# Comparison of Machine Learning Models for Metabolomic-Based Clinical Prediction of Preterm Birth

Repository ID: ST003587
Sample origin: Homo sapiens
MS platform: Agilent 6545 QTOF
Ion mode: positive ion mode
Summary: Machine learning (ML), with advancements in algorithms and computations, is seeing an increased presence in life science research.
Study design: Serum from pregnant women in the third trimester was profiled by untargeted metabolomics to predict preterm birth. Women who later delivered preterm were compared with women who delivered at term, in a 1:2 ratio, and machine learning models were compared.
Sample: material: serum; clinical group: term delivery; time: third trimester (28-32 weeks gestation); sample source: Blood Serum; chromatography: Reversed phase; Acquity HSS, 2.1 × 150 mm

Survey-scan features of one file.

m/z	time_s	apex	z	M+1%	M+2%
235.093	303	2.5e3	-	-	-
925.549	303	9.7e2	1	62	-
114.091	303	1.8e3	-	-	-
362.231	304	1.0e3	-	-	-
404.200	304	9.8e2	-	-	-
872.516	304	2.0e3	-	-	-
802.480	304	1.1e3	-	-	-
199.094	304	4.1e3	1	7	-
927.548	304	1.8e3	2	99	-
124.557	305	2.4e3	-	-	-
221.114	305	2.3e3	-	-	-
401.176	305	1.8e3	-	-	-
983.081	305	1.4e3	2	123	-
244.107	305	8.7e2	-	-	-
149.552	305	8.3e2	-	-	-
509.291	305	2.5e3	1	26	-
359.166	305	1.2e3	-	-	-
263.085	305	1.0e3	-	-	-
201.111	305	8.9e2	-	-	-
281.173	305	8.5e2	-	-	-
139.022	306	3.3e3	-	-	-
145.070	306	2.8e3	-	-	-
159.536	306	2.7e3	2	21	-
212.059	306	1.6e3	-	-	-
984.083	306	1.0e3	1	34	-
251.184	306	5.9e3	1	12	-
177.088	306	2.5e3	-	-	-
221.078	306	9.7e2	-	-	-
479.245	306	9.2e2	-	-	-
335.136	306	3.0e3	1	14	-
384.203	306	2.6e3	2	33	-
104.043	306	1.8e3	-	-	-
179.069	307	9.6e2	-	-	-
189.088	307	6.3e3	1	10	-
745.419	307	1.2e3	1	36	-
167.106	307	1.2e3	-	-	-
287.145	308	2.6e3	1	14	-
207.062	308	1.6e3	-	-	-
483.292	309	1.6e3	1	30	-
594.360	309	1.4e3	1	39	-
232.985	309	2.4e3	-	-	-
167.070	309	8.8e2	-	-	-
267.994	310	9.1e2	-	-	-
157.133	310	1.8e3	-	-	-
239.124	311	8.9e2	-	-	-
291.111	311	3.6e3	-	-	-
406.215	311	2.8e3	2	31	-
436.258	312	2.2e3	-	-	-
240.120	312	3.9e3	-	-	-
164.104	312	1.5e3	-	-	-
313.125	312	1.4e3	-	-	-
224.125	312	1.2e3	-	-	-
131.085	312	1.1e3	-	-	-
267.156	312	1.9e3	-	-	-
553.318	313	1.4e3	1	27	-
405.208	313	2.3e3	-	-	-
188.083	313	1.5e3	-	-	-
150.091	314	1.6e3	-	-	-
251.124	314	4.9e3	1	15	-
135.044	314	1.3e3	-	-	-
167.106	314	1.0e3	-	-	-
131.107	314	8.7e2	-	-	-
295.150	314	1.1e3	-	-	-
208.130	315	9.9e2	-	-	-
173.080	315	8.9e2	-	-	-
207.158	315	3.8e3	1	12	-
217.106	315	3.1e3	1	15	-
318.195	315	1.2e3	-	-	-
255.120	315	3.6e3	1	14	-
403.192	315	1.6e3	1	18	-
698.784	316	4.0e3	2	69	-
243.120	316	1.9e3	-	-	-
283.114	316	1.6e3	-	-	-
709.775	316	3.9e3	2	70	-
717.757	316	2.5e3	2	81	-
720.766	316	2.3e3	2	75	-
130.122	316	1.7e3	-	-	-
428.229	316	1.4e3	2	37	-
123.057	316	2.9e3	-	-	-
386.240	317	1.6e3	1	21	-
497.308	317	1.2e3	1	32	-
321.130	318	1.5e3	-	-	-
227.089	318	1.2e3	-	-	-
383.202	318	2.1e3	1	18	-
353.119	318	2.0e3	1	17	-
429.171	318	8.8e2	-	-	-
611.323	318	8.3e2	2	55	-
480.284	319	1.5e3	-	-	-
261.109	319	4.3e3	-	-	-
237.109	319	2.0e3	-	-	-
287.125	320	8.6e2	-	-	-
327.140	320	1.6e3	1	26	-
450.241	320	1.4e3	2	36	-
186.148	320	1.1e3	-	-	-
271.078	320	9.4e2	-	-	-
267.156	321	5.0e3	1	12	-
207.099	321	6.3e3	1	12	-
223.093	321	2.1e3	-	-	-
449.234	321	1.5e3	-	-	-
231.023	321	1.0e3	-	-	-
245.114	322	2.0e3	1	19	-
215.064	323	1.4e3	-	-	-
265.103	323	8.3e2	-	-	-
447.218	323	1.8e3	-	-	-
240.193	324	1.7e3	-	-	-
472.255	324	1.0e3	2	54	-
153.090	325	9.1e2	-	-	-
111.080	325	5.5e3	1	9	-
219.098	325	4.7e3	1	15	-
197.116	325	2.3e3	-	-	-
331.171	325	1.3e3	-	-	-
638.723	326	3.6e3	2	58	-
369.150	326	9.8e2	-	-	-
619.750	326	4.7e3	2	60	-
523.307	326	4.7e3	1	21	-
630.740	326	2.0e3	2	66	-
197.078	326	1.9e3	-	-	-
247.086	327	1.4e3	-	-	-
163.133	327	4.1e3	1	10	-
209.114	327	3.7e3	1	13	-
493.260	327	1.1e3	-	-	-
107.070	327	8.5e2	-	-	-
494.266	328	9.9e2	2	36	-
223.169	328	6.4e3	1	14	-
241.203	329	3.7e3	2	28	-
241.104	329	1.6e3	-	-	-
386.239	329	1.1e3	-	-	-
312.177	329	8.6e2	-	-	-
279.119	329	1.3e3	-	-	-
608.376	329	9.3e2	1	30	-
191.067	330	3.0e3	1	9	-
123.080	330	1.4e3	-	-	-
287.145	330	1.3e3	-	-	-
282.205	330	1.9e3	1	21	-
165.067	331	8.5e2	-	-	-
227.059	331	4.7e3	1	11	-
134.546	331	4.7e3	-	-	-
233.075	331	4.0e3	1	11	-
171.102	331	2.5e3	1	13	-
139.006	331	2.5e3	-	-	-
309.166	331	2.5e3	1	17	-
415.162	331	2.4e3	1	19	-
180.033	331	1.7e3	-	-	-
421.179	331	1.6e3	-	-	-
491.244	331	1.4e3	1	23	-
125.096	331	1.4e3	-	-	-
291.179	331	1.1e3	-	-	-
268.085	331	1.1e3	-	-	-
272.154	331	9.5e2	-	-	-
259.119	331	9.3e2	-	-	-
284.056	331	8.6e2	-	-	-
208.085	331	4.0e3	2	21	-
262.237	331	1.2e3	-	-	-
283.049	331	8.5e2	-	-	-
567.333	332	3.1e3	1	26	-
406.248	332	2.6e3	-	-	-
125.541	332	1.8e3	-	-	-
309.130	332	1.7e3	1	14	-
233.137	333	2.2e3	-	-	-
375.197	333	1.7e3	1	31	-
156.560	333	1.5e3	-	-	-
497.307	333	1.2e3	1	24	-
215.128	333	4.4e3	1	11	-
345.187	333	1.3e3	-	-	-
277.101	333	1.6e3	-	-	-
537.286	333	9.4e2	-	-	-
101.059	334	1.2e3	-	-	-
241.140	334	9.1e2	-	-	-
208.034	335	1.3e3	-	-	-
160.991	335	3.7e3	-	-	-
283.151	335	2.4e3	1	15	-
235.153	335	1.2e3	-	-	-
231.170	335	9.8e2	-	-	-
241.068	335	4.7e3	1	10	-
197.115	335	1.9e3	-	-	-
202.017	335	1.7e3	-	-	-
206.114	336	1.1e3	-	-	-
223.130	336	2.1e3	-	-	-
329.155	336	8.3e2	-	-	-
611.359	336	2.1e3	-	-	-
331.151	336	1.5e3	1	24	-
444.314	336	8.4e2	-	-	-
285.166	337	3.6e3	1	13	-
249.109	337	3.2e3	1	14	-
205.083	337	1.5e3	-	-	-
109.101	337	1.1e3	-	-	-
535.270	337	9.9e2	-	-	-
238.141	338	2.0e3	-	-	-
271.114	338	1.9e3	-	-	-
221.078	338	1.7e3	-	-	-
191.128	338	1.0e3	-	-	-
312.149	338	8.8e2	-	-	-
210.101	338	2.9e3	2	17	-
213.110	338	2.6e3	-	-	-
99.080	338	1.4e3	-	-	-
292.069	338	1.0e3	-	-	-
131.001	338	2.8e3	-	-	-
275.079	338	2.4e3	-	-	-
135.554	338	1.9e3	-	-	-
172.028	338	1.0e3	-	-	-
